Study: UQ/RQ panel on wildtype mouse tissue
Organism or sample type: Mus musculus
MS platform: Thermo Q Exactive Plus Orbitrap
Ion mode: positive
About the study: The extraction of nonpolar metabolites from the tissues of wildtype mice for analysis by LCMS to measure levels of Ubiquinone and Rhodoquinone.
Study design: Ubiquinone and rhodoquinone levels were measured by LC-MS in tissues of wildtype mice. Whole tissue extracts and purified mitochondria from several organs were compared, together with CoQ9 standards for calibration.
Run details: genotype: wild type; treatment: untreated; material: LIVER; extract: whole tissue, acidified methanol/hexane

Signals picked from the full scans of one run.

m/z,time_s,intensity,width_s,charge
950.323,585,5.5e4,2,-
756.556,585,1.6e5,9,-
732.554,585,1.2e5,7,-
813.698,585,8.9e4,1,-
772.593,585,6.6e4,1,-
784.591,585,1.1e6,9,1
734.571,585,1.7e5,10,-
833.946,585,9.1e4,4,-
878.471,585,6.0e4,1,-
758.571,585,2.2e6,10,1
760.585,585,2.1e6,10,1
786.601,585,1.1e6,7,-
810.603,585,7.8e5,8,-
834.602,585,6.3e5,9,1
788.627,585,1.1e5,5,-
809.599,586,1.8e5,7,-
814.687,586,6.2e4,7,-
874.474,586,5.6e4,4,-
733.559,586,5.8e4,8,-
722.512,586,1.6e5,9,1
764.523,586,3.2e7,10,-
624.506,586,8.8e5,11,-
787.619,586,4.8e5,4,-
808.589,586,4.7e5,8,-
783.496,586,3.5e5,3,-
715.511,586,2.8e5,8,-
764.234,586,2.2e5,7,1
764.294,586,2.0e5,6,1
832.602,586,1.7e5,4,1
782.006,586,5.5e4,4,-
784.991,586,1.1e5,4,-
772.575,586,7.0e4,2,-
790.031,586,6.9e4,1,-
797.494,586,6.4e4,3,2
879.461,586,5.5e4,1,-
916.449,586,1.0e5,5,-
735.578,586,7.7e4,5,-
765.526,586,1.6e7,10,-
764.814,586,2.2e5,10,-
759.430,586,2.1e5,4,-
762.596,586,1.9e5,6,-
796.485,586,1.4e5,3,-
813.683,586,1.1e5,8,-
716.517,586,9.5e4,7,-
746.568,586,9.2e4,9,-
764.896,586,8.4e4,9,-
804.485,587,1.5e5,10,-
881.441,587,6.5e4,1,-
864.443,587,1.5e5,17,-
797.004,587,1.5e5,4,-
831.441,587,5.4e4,3,-
764.748,587,1.8e5,9,1
819.438,587,9.2e4,6,-
917.466,587,6.4e4,3,-
863.442,587,6.2e4,4,-
838.415,587,8.3e4,6,-
813.528,587,8.3e4,2,-
804.990,587,1.2e5,10,-
765.148,587,5.2e4,3,-
791.000,587,5.8e4,2,-
791.979,587,2.8e5,10,-
790.537,588,5.1e6,37,1
760.456,588,5.2e4,1,-
787.608,588,3.6e5,6,-
885.420,588,8.9e4,2,1
852.450,588,8.1e4,2,-
813.542,588,1.1e5,1,-
649.518,589,2.8e5,17,1
852.421,589,8.2e4,6,1
771.578,589,5.2e4,8,-
860.436,589,1.0e5,4,-
946.303,590,7.0e4,5,1
881.426,590,1.2e5,7,-
941.495,590,6.8e4,10,-
982.288,590,5.6e4,6,-
854.416,591,9.2e5,7,1
944.303,591,5.4e4,6,-
765.750,591,5.4e4,7,-
880.431,591,2.1e5,9,-
788.624,591,5.6e4,8,-
830.416,592,9.1e4,11,1
882.426,592,1.2e5,9,-
913.453,592,8.3e4,11,-
768.909,593,5.9e4,9,-
741.955,593,6.0e4,11,1
765.234,594,5.2e4,3,-
818.434,594,1.3e5,17,-
779.473,595,5.2e4,10,-
966.485,596,6.7e4,12,-
859.540,598,9.1e4,10,-
885.552,598,5.5e4,7,-
809.583,599,8.2e4,1,-
809.602,600,6.5e4,2,-
918.548,600,5.5e4,3,-
916.533,601,5.8e4,3,1
910.559,601,5.5e4,5,-
787.498,601,1.0e6,3,-
907.528,602,1.0e5,4,1
786.494,602,2.1e6,3,-
812.516,602,8.1e5,5,1
808.466,602,6.9e5,2,1
788.506,602,4.4e5,5,-
784.480,602,2.1e5,2,1
834.496,602,2.1e5,2,1
944.449,602,1.0e5,2,1
810.486,602,9.5e4,3,1
866.439,602,8.6e4,3,1
852.469,602,8.6e4,2,1
882.527,602,6.6e4,3,-
903.483,602,6.6e4,2,-
725.558,602,6.1e4,4,1
830.571,602,6.1e4,4,-
886.407,602,6.1e4,3,-
763.506,602,3.9e5,5,-
876.453,602,1.5e5,2,1
909.546,602,1.1e5,5,-
856.582,602,7.7e4,5,-
814.530,602,1.3e5,5,1
881.519,602,1.3e5,4,-
804.559,602,8.4e4,3,-
762.499,602,8.4e5,5,-
780.554,602,2.8e5,5,1
828.553,602,2.0e5,4,1
810.601,603,2.6e5,1,-
784.585,603,4.0e5,3,-
834.607,603,2.1e5,3,-
876.562,603,9.3e4,1,-
824.441,604,1.1e5,3,1
844.533,604,7.7e4,2,1
798.541,604,8.3e4,2,1
796.528,604,7.5e4,1,-
802.474,604,3.6e5,3,1
778.468,604,1.5e5,3,1
828.507,604,1.5e5,1,-
850.463,604,5.5e4,2,1
764.294,605,5.7e4,7,-
828.535,606,7.4e4,3,-
859.545,607,8.5e4,47,-
778.480,607,5.4e4,8,-
788.634,611,5.4e4,21,-
828.554,613,7.2e4,47,-
600.507,614,1.6e5,54,-
740.523,614,7.0e6,41,1
740.797,615,5.3e4,38,-
691.509,617,7.7e4,34,-
690.505,620,1.7e5,41,-
786.505,621,1.4e5,4,-
786.602,622,6.4e5,22,-
786.612,625,6.3e5,1,-
816.559,628,6.5e4,45,1
749.530,628,1.9e5,50,-
778.539,628,5.9e4,10,-
804.521,630,5.2e4,1,-
748.527,632,3.7e5,57,-
812.533,633,1.2e5,2,-
762.501,648,1.1e5,8,-
820.443,655,8.5e4,10,-
822.450,655,1.7e5,7,-
772.443,655,5.2e4,6,-
796.442,656,7.6e4,8,-
798.444,656,7.7e4,8,-
821.442,656,6.9e4,10,-
824.453,657,1.1e5,10,-
797.443,657,6.6e4,9,-
823.453,658,1.1e5,10,-
788.633,662,5.1e4,32,-
788.519,664,1.2e5,9,-
813.693,666,6.7e4,25,-
762.599,667,7.6e4,43,-
804.545,668,5.2e4,13,-
813.682,671,6.5e4,2,-
804.545,676,5.2e4,2,-
804.561,678,5.7e4,2,-
813.692,679,6.8e4,8,-
813.682,684,7.0e4,3,-
813.694,686,7.0e4,3,-
